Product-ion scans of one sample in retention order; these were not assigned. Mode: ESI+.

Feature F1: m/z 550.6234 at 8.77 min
mass/charge	rel. int.
90.9755	1
184.8914	3
215.0749	3
243.9208	1
271.9850	2
277.0085	2
281.2889	1
284.0057	2
284.8296	2
290.9840	2
295.8948	2
296.2650	2
296.3268	1
298.3430	13
299.3403	2
313.2885	2
340.7700	1
352.7488	2
354.8191	2
369.1282	2
380.7581	2
417.1837	2
421.2161	2
446.7118	1
447.7198	1
466.6629	2
481.8305	2
493.9986	1
505.3739	1
506.9292	2
545.3462	3
547.2731	2
547.4865	2
550.6285	100

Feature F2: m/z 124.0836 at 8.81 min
mass/charge	rel. int.
83.0612	3
96.0590	1
122.0964	1
124.0875	100

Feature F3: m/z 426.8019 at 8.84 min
mass/charge	rel. int.
80.9468	24
90.9768	100
125.0973	25
127.1148	20
149.0919	23
162.8990	23
162.9948	24
166.1167	20
177.0922	18
181.0810	27
181.1318	50
184.8901	33
190.8978	23
191.8965	26
209.9053	18
222.9579	24
242.2706	25
252.0443	24
258.8879	49
307.1653	31
310.8491	18
351.1288	26
376.8153	19
386.9942	18
408.3775	98
410.3873	53
423.7652	18
425.1544	17
425.2322	18
425.2852	18

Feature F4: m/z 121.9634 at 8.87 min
mass/charge	rel. int.
94.0649	94
103.9530	100

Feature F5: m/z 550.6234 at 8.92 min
mass/charge	rel. int.
80.9473	1
90.9789	1
158.9598	1
169.1752	1
184.8859	4
188.1404	1
190.8991	2
211.0448	1
226.9588	3
275.0509	2
282.2817	2
282.8616	2
285.8121	2
296.3367	1
298.3436	5
299.3575	3
313.2668	1
338.2586	1
345.2289	2
347.0154	1
356.1192	2
402.7455	1
403.1593	2
412.9565	1
447.7070	2
470.7013	1
515.4748	1
529.4755	2
530.4751	1
532.3221	1
543.6639	1
547.0282	1
547.3498	2
548.5750	1
549.0916	2
550.6305	100

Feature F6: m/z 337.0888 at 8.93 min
mass/charge	rel. int.
90.9703	58
135.1214	69
149.0729	61
153.1004	75
169.0296	83
170.0414	86
242.8525	100
246.7642	61
297.8042	56
303.3205	78
321.3164	47
334.9016	53
335.1396	58
335.1854	47

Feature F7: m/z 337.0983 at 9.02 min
mass/charge	rel. int.
82.9461	36
169.0356	100
204.8937	49
208.9110	53
214.0723	36
250.1449	96
268.9922	47
269.8666	40
272.0918	56
279.1545	49
283.1193	47
295.9329	49
311.9725	53
335.1924	42
335.2270	80

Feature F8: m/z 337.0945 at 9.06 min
mass/charge	rel. int.
90.0630	26
133.9805	17
152.0097	16
169.0391	100
172.0073	18
195.1655	26
222.1228	24
239.0480	28
248.7783	21
268.9886	17
271.2099	18
307.9828	18
308.8631	17
335.1806	15
335.2115	53

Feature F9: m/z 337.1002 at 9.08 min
mass/charge	rel. int.
97.0651	5
97.1040	3
114.0869	4
123.0382	3
125.0615	4
135.0020	2
152.0068	3
169.0651	3
184.8825	6
190.9822	3
201.8642	3
226.0206	3
230.1524	3
278.1826	2
312.1483	3
335.0841	2
337.1046	100

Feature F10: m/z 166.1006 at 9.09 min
mass/charge	rel. int.
80.9492	3
97.0604	5
107.0603	6
120.9787	3
123.1009	6
124.0874	81
125.0866	13
125.9470	3
126.0672	4
138.1017	3
148.0422	5
148.0778	4
149.0435	5
149.0773	12
166.0978	100

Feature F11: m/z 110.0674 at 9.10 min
mass/charge	rel. int.
88.0054	10
97.0092	74
98.0003	5
106.0128	26
110.0713	100

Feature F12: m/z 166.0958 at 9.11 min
mass/charge	rel. int.
80.9506	5
84.0368	3
107.0616	4
118.0782	3
123.8724	4
124.0861	64
125.0722	3
125.0930	5
148.0845	3
150.0657	4
164.0788	3
166.0980	100

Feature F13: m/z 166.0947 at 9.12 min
mass/charge	rel. int.
74.9952	10
84.0431	11
122.0872	7
124.0882	100
125.0815	23
126.0510	7
148.0886	7
150.0649	5

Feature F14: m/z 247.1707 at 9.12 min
mass/charge	rel. int.
80.9461	22
107.9678	12
124.0865	100
125.0897	6
145.0745	7
148.0864	11
156.0953	4
162.9078	5
165.1145	7
169.0827	4
191.1099	6
204.1333	4
205.7718	7
222.9883	4
230.1387	5
240.8778	4
247.1727	11

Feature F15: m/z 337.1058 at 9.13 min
mass/charge	rel. int.
110.1033	3
131.0181	3
136.9754	5
137.0908	2
163.9123	4
169.0333	16
170.0327	3
171.1371	2
190.8940	2
219.1058	2
219.1364	3
220.9909	3
229.0890	5
238.0636	2
243.2883	3
243.9970	2
268.9930	4
275.1711	3
279.1487	2
291.9380	2
293.9981	3
296.1432	2
337.1063	100

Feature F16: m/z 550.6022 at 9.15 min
mass/charge	rel. int.
163.0008	16
175.1326	17
182.1612	17
184.8813	15
209.1653	20
215.1431	17
216.9249	28
226.9570	25
233.0149	15
245.0445	15
247.0446	14
258.3045	18
265.9450	15
277.1733	13
296.3374	15
297.2861	15
298.3465	100
299.3510	41
312.1905	20
322.0001	15
345.2426	13
378.9084	15
381.1599	13
381.4229	17
382.7454	25
384.7300	22
385.1784	15
412.7429	17
423.7958	17
438.2626	14
446.3683	19
477.4986	17
479.7520	17
547.2350	17
548.3365	17
548.3854	26

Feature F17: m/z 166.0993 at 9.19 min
mass/charge	rel. int.
80.9473	3
84.0457	4
121.0805	3
124.0872	68
125.0684	8
125.1211	5
126.0784	6
148.0845	10
149.0823	5
151.0170	7
151.0454	3
166.0973	100

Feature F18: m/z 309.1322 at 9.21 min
mass/charge	rel. int.
140.9449	5
146.9923	8
169.0346	6
194.0386	8
195.1074	9
206.0373	7
242.8512	8
280.8727	8
307.1517	13
307.1821	5
309.1313	100

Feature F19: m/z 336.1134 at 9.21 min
mass/charge	rel. int.
80.9501	69
101.0598	69
123.0835	86
139.0410	74
151.0193	100
169.0342	80
184.8974	49
200.0237	49
252.9708	80
255.1243	97
267.0584	54
317.1055	74

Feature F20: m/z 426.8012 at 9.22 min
mass/charge	rel. int.
90.9781	100
128.9623	9
138.1276	8
158.9601	26
168.0434	7
169.0334	20
175.9542	7
184.8920	18
200.1069	10
203.0556	9
208.9100	9
216.0030	8
216.9234	12
226.9573	12
227.0939	7
239.0879	14
239.7504	6
240.9165	8
258.8874	12
261.0148	7
310.8237	7
346.7838	7
356.9992	7
379.2994	6
380.3946	8
408.3799	13
418.4120	10
424.9914	6
425.0354	7
425.2314	9

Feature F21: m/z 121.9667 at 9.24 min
mass/charge	rel. int.
121.0774	11
121.9669	100
122.0496	17
122.0710	34
122.0997	48

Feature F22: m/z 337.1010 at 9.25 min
mass/charge	rel. int.
96.0898	80
152.0052	63
157.0978	70
168.0190	67
200.0329	87
200.1127	80
235.1257	90
268.8527	100
271.1094	63
277.1313	67
288.8806	67
303.2477	90
335.1481	77
335.2001	83

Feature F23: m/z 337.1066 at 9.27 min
mass/charge	rel. int.
80.0240	4
90.9762	8
107.9667	3
152.0061	4
167.1403	2
212.0846	4
269.1074	2
335.1776	2
337.1041	100

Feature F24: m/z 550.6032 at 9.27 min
mass/charge	rel. int.
80.9482	25
81.0382	41
132.9894	28
144.0818	41
150.9306	20
175.9527	30
201.1681	22
203.9042	23
205.9912	23
212.0490	31
216.8994	49
216.9238	33
218.9207	25
242.0467	29
243.9440	30
251.0162	26
278.2924	27
291.0549	20
296.3264	20
298.3502	100
299.3624	44
300.3611	22
348.9424	20
349.0243	20
364.6894	37
382.9771	26
385.0348	26
411.3742	24
417.0921	21
463.7825	23
482.2893	26
504.8249	22
531.5573	22
547.6063	21
548.2650	23
548.3976	26

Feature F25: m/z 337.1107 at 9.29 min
mass/charge	rel. int.
82.0671	53
85.1021	56
151.9926	47
153.0127	51
158.9643	63
164.0805	58
169.0330	100
184.8890	42
193.2163	44
194.1913	37
206.0894	40
252.1130	77
269.1025	49
292.3105	47
296.1548	42
303.3048	44

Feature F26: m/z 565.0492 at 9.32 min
mass/charge	rel. int.
90.9768	15
141.0647	7
158.9621	25
169.0329	7
170.0304	10
184.8946	13
218.9067	7
226.9519	100
227.9537	8
231.0848	7
256.9935	7
260.9424	7
262.0735	9
282.2818	31
283.2813	9
297.2719	8
300.3044	10
310.3138	62
311.3167	14
319.0564	8
326.8781	7
326.9054	9
327.1920	7
327.3407	9
328.3388	13
350.8234	7
352.7951	13
352.8348	13
362.9271	10
518.9885	8
524.4254	8
561.3171	9
562.3343	12
562.3605	12
563.3789	40
565.0485	69

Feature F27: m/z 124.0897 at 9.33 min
mass/charge	rel. int.
83.0607	2
124.0873	100

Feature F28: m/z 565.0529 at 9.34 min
mass/charge	rel. int.
80.9510	8
90.9747	32
135.1165	8
137.0527	6
151.0111	7
158.9628	25
223.9526	7
226.9541	84
232.8947	7
233.0319	9
244.9611	7
255.1575	7
256.1107	7
282.2838	30
284.8138	9
295.8936	11
300.2859	11
309.3278	8
310.3165	20
311.1587	7
311.2955	6
311.3144	7
324.9962	7
327.3473	8
334.9362	6
352.7981	11
362.9262	8
370.4212	10
397.2157	7
399.1987	6
409.7539	8
507.3413	8
525.0424	8
530.3240	8
563.3818	20
565.0500	100

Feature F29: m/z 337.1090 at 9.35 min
mass/charge	rel. int.
80.9471	2
83.0826	4
138.1311	2
152.0150	3
169.0379	11
185.0697	4
217.1154	3
247.0929	3
265.1116	2
267.1295	3
269.0770	3
271.2070	3
277.0690	3
282.2844	2
291.2633	3
296.9730	3
335.1606	2
337.1053	100

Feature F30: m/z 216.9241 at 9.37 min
mass/charge	rel. int.
80.9494	34
90.9764	100
133.0416	49
136.0992	98
153.9337	32
158.9750	60
199.0376	32
201.1098	43

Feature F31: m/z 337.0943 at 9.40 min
mass/charge	rel. int.
134.0348	50
140.0648	60
142.9423	48
152.0065	100
169.0436	79
170.9602	35
190.9065	40
195.1592	56
198.1806	35
221.1346	44
223.0883	42
259.2044	38
267.1726	71
321.1011	42
335.1812	63
335.2307	33

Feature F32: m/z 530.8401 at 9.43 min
mass/charge	rel. int.
81.0028	5
90.9778	31
120.9852	8
158.9638	16
176.9789	5
179.1503	5
184.8917	7
190.9048	25
191.9088	6
203.0262	5
211.0656	4
213.9208	8
216.9275	6
223.9532	5
226.9524	100
228.9517	5
241.0488	5
254.8791	6
322.1371	4
324.0490	6
348.9770	4
353.9395	5
360.8505	8
365.0522	5
365.8861	5
368.9586	5
394.8893	5
404.7661	5
416.9545	5
436.9547	6
460.9445	5
463.0727	5
493.3323	4
527.4504	7
528.3914	4
530.8452	5

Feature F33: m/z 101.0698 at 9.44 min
mass/charge	rel. int.
83.0861	17
101.0703	100

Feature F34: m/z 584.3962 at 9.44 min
mass/charge	rel. int.
80.9466	29
82.9467	25
90.9810	22
148.0024	18
158.1214	18
183.1628	30
184.8892	36
190.9024	30
195.9720	30
212.1540	19
213.9847	25
216.9186	28
235.1617	28
244.0290	18
248.8659	34
263.1635	25
282.2870	19
282.9424	22
293.2070	18
296.9872	25
298.2753	25
310.9222	18
311.0528	26
331.9425	23
338.1982	18
352.7883	20
380.7750	29
424.8495	29
467.9228	19
523.0972	32
524.3536	25
559.3567	26
564.5569	25
582.3677	100
582.8625	76
584.3997	94

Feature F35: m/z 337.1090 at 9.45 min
mass/charge	rel. int.
79.0561	6
81.0671	2
90.9762	4
123.0859	5
124.0854	4
141.0475	3
148.0508	4
157.1234	5
162.1091	5
168.0398	4
169.0321	10
210.0930	3
223.2742	4
268.9289	3
268.9665	4
272.1742	4
298.9855	4
319.2050	3
330.9252	3
335.1261	3
335.1847	5
335.2157	4
337.1058	100

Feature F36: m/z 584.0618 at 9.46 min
mass/charge	rel. int.
80.9490	24
90.9744	14
190.0206	14
190.9046	8
216.9212	15
233.1815	9
240.0996	8
241.8247	9
252.8823	13
263.9586	19
273.1871	7
282.8221	18
308.3145	10
314.2783	8
319.9941	9
350.8079	10
368.9480	8
369.1520	10
399.9342	7
410.7619	8
413.4050	8
415.9531	8
416.9026	8
467.9169	23
494.8940	7
538.9426	9
559.8675	8
581.2902	9
582.3676	24
582.4586	12
584.0584	100

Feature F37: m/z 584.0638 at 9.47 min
mass/charge	rel. int.
80.9484	16
99.0805	18
115.0732	8
123.0849	8
195.9772	10
226.8755	11
235.9608	12
242.8333	8
248.8626	23
249.9408	8
255.1616	7
260.1678	8
262.8978	12
263.9529	10
264.8692	8
269.0028	8
294.2115	10
310.8830	8
325.1717	8
370.8813	8
373.2259	8
379.9209	8
399.9377	8
448.8282	9
450.9410	9
452.1635	8
465.3465	13
518.9595	9
535.9127	14
559.9327	9
580.8990	8
581.5421	14
582.3690	63
584.0632	100

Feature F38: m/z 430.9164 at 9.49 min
mass/charge	rel. int.
80.9468	17
82.9454	6
90.9755	40
91.9834	10
153.0941	8
158.9604	18
170.0340	13
184.8898	11
226.9174	8
226.9551	100
261.0702	6
262.9824	7
297.1098	6
299.1192	6
317.8807	8
319.8675	5
343.1992	10
362.9426	9
365.1414	6
416.1035	10
428.2274	7
428.3052	15
429.0097	7
429.2611	15
429.2917	12
429.3261	15

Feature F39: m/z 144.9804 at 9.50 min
mass/charge	rel. int.
104.0450	2
121.9657	100
123.9653	5
131.9614	11
144.9826	39

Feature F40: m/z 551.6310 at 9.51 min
mass/charge	rel. int.
80.9488	4
87.0443	3
127.0239	3
141.1065	2
182.8942	2
194.1916	2
207.8170	4
215.7635	2
216.9261	3
217.0824	2
221.0799	2
226.8752	3
237.9835	2
239.9852	2
248.0996	2
280.1506	4
284.8170	3
297.3348	2
298.3456	15
299.3156	2
299.3542	3
301.8105	3
303.0904	2
318.8780	3
319.8445	3
381.8945	2
386.0782	2
412.8401	2
480.4774	2
502.2720	2
504.9311	2
506.5322	3
532.9741	3
548.5118	3
548.9756	3
551.6300	100

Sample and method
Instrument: impact
Study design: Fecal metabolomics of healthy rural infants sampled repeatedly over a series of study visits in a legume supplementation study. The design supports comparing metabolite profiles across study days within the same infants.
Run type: standard
Method: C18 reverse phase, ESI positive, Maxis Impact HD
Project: Malawi Legume Study
